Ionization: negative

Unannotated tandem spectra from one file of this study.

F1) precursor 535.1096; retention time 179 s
535.109(100)

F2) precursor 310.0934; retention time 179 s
310.093(100)

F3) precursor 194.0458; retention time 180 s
194.046(100)

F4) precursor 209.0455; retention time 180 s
207.051(26),
209.046(100)

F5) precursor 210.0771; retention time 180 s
66.035(30),
122.061(85),
148.077(100),
166.050(72),
210.076(61)

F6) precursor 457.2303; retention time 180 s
457.230(100)

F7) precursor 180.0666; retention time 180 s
180.067(100)

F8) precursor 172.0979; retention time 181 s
130.087(90),
172.098(100)

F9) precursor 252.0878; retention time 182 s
252.088(100)

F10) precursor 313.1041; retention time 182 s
312.985(76),
313.103(100)

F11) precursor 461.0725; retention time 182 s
461.073(100)

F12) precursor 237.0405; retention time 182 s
237.040(100)

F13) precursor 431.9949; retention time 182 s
431.995(100)

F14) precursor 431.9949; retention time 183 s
126.905(93),
202.079(12),
329.963(21),
369.994(100),
431.996(7)

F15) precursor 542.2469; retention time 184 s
542.247(100)

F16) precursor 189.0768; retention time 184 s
129.056(2),
189.077(100)

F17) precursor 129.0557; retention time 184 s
129.056(100)

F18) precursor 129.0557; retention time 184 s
85.030(44),
129.056(100)

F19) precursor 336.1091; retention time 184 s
336.109(100)

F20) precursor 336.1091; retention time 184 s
188.034(24),
202.050(19),
202.079(6),
203.058(28),
216.065(4),
217.073(9),
218.081(5),
230.081(7),
247.084(7),
248.091(13),
274.107(5),
292.118(100)

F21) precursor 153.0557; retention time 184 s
109.066(100),
153.056(63)

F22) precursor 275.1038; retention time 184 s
275.104(100)

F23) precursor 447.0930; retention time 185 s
447.093(100)

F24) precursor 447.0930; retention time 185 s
139.040(18),
447.093(100)

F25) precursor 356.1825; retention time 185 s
356.182(100)

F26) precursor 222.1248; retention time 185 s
222.125(100)

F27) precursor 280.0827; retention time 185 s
280.083(100)

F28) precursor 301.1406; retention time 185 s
301.141(100)

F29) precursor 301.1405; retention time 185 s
229.156(100),
301.141(46)

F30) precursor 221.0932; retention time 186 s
221.093(100)

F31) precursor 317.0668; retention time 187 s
317.067(100)

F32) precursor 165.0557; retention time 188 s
147.045(57),
165.056(100)

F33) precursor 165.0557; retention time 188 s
147.045(56),
165.056(100)

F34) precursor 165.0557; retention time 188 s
163.061(7),
165.056(100)

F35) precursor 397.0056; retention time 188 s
397.006(100)

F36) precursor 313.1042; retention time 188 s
313.104(100)

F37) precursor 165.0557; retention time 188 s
147.045(61),
165.056(100)

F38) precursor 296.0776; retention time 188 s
296.078(100)

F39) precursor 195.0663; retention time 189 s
195.066(100)

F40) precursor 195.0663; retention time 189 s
151.076(24),
195.066(100)

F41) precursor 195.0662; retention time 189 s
179.035(11),
195.066(100)

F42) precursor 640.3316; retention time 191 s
640.332(100)

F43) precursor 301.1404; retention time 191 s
301.140(100)

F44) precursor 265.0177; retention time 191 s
265.018(100)

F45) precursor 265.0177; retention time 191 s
265.018(100),
265.072(13)

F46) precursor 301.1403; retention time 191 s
229.156(100),
301.140(32)

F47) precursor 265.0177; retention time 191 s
124.017(24),
265.018(100)

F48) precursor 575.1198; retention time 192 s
575.120(100)

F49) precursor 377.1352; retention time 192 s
377.135(100)

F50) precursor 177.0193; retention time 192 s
177.019(100)

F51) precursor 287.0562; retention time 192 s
287.056(100)
